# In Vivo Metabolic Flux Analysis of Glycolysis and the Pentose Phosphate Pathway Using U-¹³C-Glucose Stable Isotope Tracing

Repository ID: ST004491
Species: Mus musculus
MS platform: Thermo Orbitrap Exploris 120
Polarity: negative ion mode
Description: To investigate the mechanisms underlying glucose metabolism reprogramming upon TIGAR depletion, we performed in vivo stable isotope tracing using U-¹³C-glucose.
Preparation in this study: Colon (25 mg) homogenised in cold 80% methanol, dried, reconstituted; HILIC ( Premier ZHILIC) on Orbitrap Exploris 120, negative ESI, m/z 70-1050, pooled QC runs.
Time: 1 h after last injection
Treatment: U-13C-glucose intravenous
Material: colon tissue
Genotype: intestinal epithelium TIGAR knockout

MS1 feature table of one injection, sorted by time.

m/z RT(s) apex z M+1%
301.1662 21 8.8e5 - -
410.2215 21 6.0e5 - -
852.6116 21 4.4e5 - -
337.3112 21 1.9e6 1 36
361.3111 21 1.8e6 - -
791.4865 21 1.6e6 - -
824.5812 21 1.5e6 - -
339.1996 21 1.3e6 - -
706.5164 21 9.3e5 - -
611.5254 21 9.0e5 - -
211.1339 21 6.2e5 - -
769.5022 21 2.0e6 1 59
815.5635 21 1.4e6 - -
702.4849 21 1.2e6 - -
365.3424 21 9.8e5 - -
848.5807 21 8.5e5 - -
767.4865 21 6.8e5 - -
892.6064 21 6.0e5 - -
771.5180 22 1.8e6 - -
745.5024 22 1.5e6 - -
797.5330 22 1.2e6 - -
239.0596 22 9.3e5 - -
387.2518 22 9.2e5 - -
766.5380 22 9.0e5 - -
743.4869 22 8.2e5 - -
112.0516 22 7.9e5 - -
203.0821 22 1.8e6 - -
819.5947 22 1.6e6 - -
363.2518 22 1.3e6 - -
70.3124 22 1.1e6 - -
850.5963 22 9.9e5 - -
76.3124 22 7.9e5 - -
679.4887 22 6.4e5 - -
229.1962 22 1.6e6 - -
762.5078 22 1.3e6 - -
317.2483 22 8.5e5 - -
823.5613 22 6.6e5 - -
773.5327 23 2.1e6 - -
325.1844 23 1.6e6 - -
155.0269 23 1.5e6 - -
205.1961 23 1.1e6 - -
765.5266 23 1.0e6 - -
370.2785 23 9.7e5 - -
631.4709 23 8.6e5 - -
742.5380 23 8.0e5 - -
789.5266 23 7.4e5 - -
265.1480 23 1.7e6 - -
750.5448 23 1.4e6 - -
191.1805 23 1.1e6 - -
678.4850 23 1.1e6 - -
355.3217 23 8.7e5 - -
81.8086 23 6.6e5 - -
311.1688 23 2.1e6 - -
388.2528 23 2.0e6 - -
260.2464 23 1.4e6 - -
434.2370 23 1.0e6 - -
501.3099 23 9.4e5 - -
826.5960 23 9.2e5 - -
73.0295 23 9.1e5 - -
347.2591 23 8.9e5 - -
76.3124 23 7.6e5 - -
75.8085 23 7.2e5 - -
654.4847 23 6.2e5 - -
583.4711 23 5.0e5 - -
475.2942 23 1.3e6 - -
764.5231 23 1.2e6 - -
299.2017 23 1.2e6 - -
764.5446 23 1.2e6 - -
249.1496 23 1.2e6 - -
519.3201 23 1.1e6 - -
517.3046 23 1.1e6 - -
736.4919 23 1.1e6 - -
300.2625 23 1.1e6 - -
738.5077 23 1.1e6 - -
70.3125 23 9.8e5 - -
825.5833 24 8.2e5 - -
557.4570 24 7.6e5 - -
559.4727 24 6.8e5 - -
451.2830 24 1.5e6 - -
291.2330 24 1.4e6 - -
465.3349 24 1.2e6 - -
361.2361 24 8.9e5 - -
449.2673 24 6.5e5 - -
298.1296 24 5.9e5 - -
423.2516 24 1.8e6 - -
239.2016 24 1.4e6 - -
762.5291 24 1.1e6 - -
606.8993 24 8.5e5 - -
281.2634 24 8.3e5 - -
345.2434 24 8.2e5 - -
144.0455 25 1.0e6 - -
168.9894 25 8.4e5 - -
213.1860 25 8.4e5 - -
337.2361 25 6.8e5 - -
234.9837 25 1.2e6 - -
343.2278 25 8.4e5 - -
379.2255 25 6.5e5 - -
249.1861 25 2.1e6 - -
279.2441 25 9.4e5 - -
632.3570 25 4.2e5 - -
377.0700 25 3.3e5 - -
761.5815 26 1.9e6 1 43
293.2122 26 1.3e6 - -
195.1390 26 8.5e5 - -
508.3044 26 7.0e5 - -
226.1893 26 6.9e5 - -
389.2910 26 5.8e5 - -
490.2938 26 5.1e5 - -
235.1704 26 4.1e5 - -
257.2123 26 3.9e5 - -
630.3413 26 1.1e6 1 44
453.3010 26 1.2e6 1 42
813.5480 26 5.8e5 - -
269.1313 26 1.7e6 - -
249.1530 26 1.6e6 - -
138.0197 26 9.2e5 - -
836.5404 26 8.8e5 1 47
281.2124 26 6.5e5 - -
270.1346 26 5.7e5 - -
384.9715 26 5.4e5 - -
277.1445 26 5.3e5 - -
804.6122 26 4.3e5 1 70
285.2436 26 3.3e5 - -
255.1967 26 3.3e5 - -
760.5691 26 3.1e5 - -
351.2210 26 2.5e5 - -
197.1547 27 1.3e6 - -
185.1547 27 7.2e5 - -
507.2919 27 6.7e5 - -
553.2765 27 5.0e5 - -
554.2890 27 4.4e5 - -
335.2227 27 2.7e5 - -
229.1808 27 2.7e5 - -
848.5809 27 2.6e5 - -
810.5289 27 1.7e6 1 50
826.5966 27 6.0e5 - -
509.3076 27 2.2e5 - -
812.5449 27 1.0e6 - -
636.4246 27 8.0e5 1 37
802.5963 27 5.5e5 1 52
214.0986 27 5.3e5 - -
305.2601 27 3.9e5 - -
909.5494 27 2.9e5 - -
504.2735 27 2.9e5 - -
665.4589 27 2.5e5 - -
84.9906 27 2.4e5 - -
154.9474 27 2.1e5 - -
506.2887 27 2.0e6 - -
788.5448 27 1.9e6 - -
248.1326 27 1.7e6 1 12
883.5338 27 1.5e6 1 62
243.1966 27 8.1e5 - -
267.1966 27 7.4e5 - -
530.2889 27 7.0e5 1 41
556.3045 27 6.6e5 - -
275.1436 27 6.1e5 - -
136.8917 27 5.9e5 - -
564.3668 27 5.7e5 - -
235.1372 27 5.6e5 - -
187.0876 27 5.3e5 - -
585.3521 27 5.3e5 - -
311.2227 27 4.9e5 - -
630.3774 27 4.5e5 - -
183.0047 27 4.3e5 - -
863.5637 27 2.3e5 - -
552.2733 28 1.8e6 - -
857.5183 28 1.8e6 1 61
859.5339 28 1.4e6 1 55
375.2904 28 9.2e5 1 27
480.2735 28 7.2e5 - -
451.2674 28 5.2e5 - -
610.4095 28 5.1e5 - -
634.4089 28 4.6e5 1 58
514.2631 28 3.4e5 - -
584.3575 28 3.4e5 - -
246.1169 28 2.9e5 - -
328.2129 28 2.8e5 - -
449.2673 28 2.6e5 - -
538.3514 28 2.0e6 - -
241.1809 28 1.9e6 1 22
313.2385 28 6.1e5 - -
582.3463 28 4.3e5 - -
526.2576 28 4.1e5 - -
774.5651 28 3.8e5 - -
535.3042 28 3.5e5 - -
800.5814 28 3.4e5 - -
855.5025 28 2.8e5 - -
831.5027 28 2.6e5 - -
650.4401 28 2.2e5 - -
118.9926 28 1.5e6 - -
557.2895 28 7.6e5 1 38
162.9824 28 6.4e5 - -
309.1706 28 6.1e5 - -
607.3812 28 5.7e5 - -
199.0070 28 5.6e5 - -
487.2441 28 3.0e5 - -
469.2961 28 2.8e5 - -
249.1495 28 2.4e5 - -
265.1810 28 2.0e5 - -
236.1054 28 2.0e6 1 12
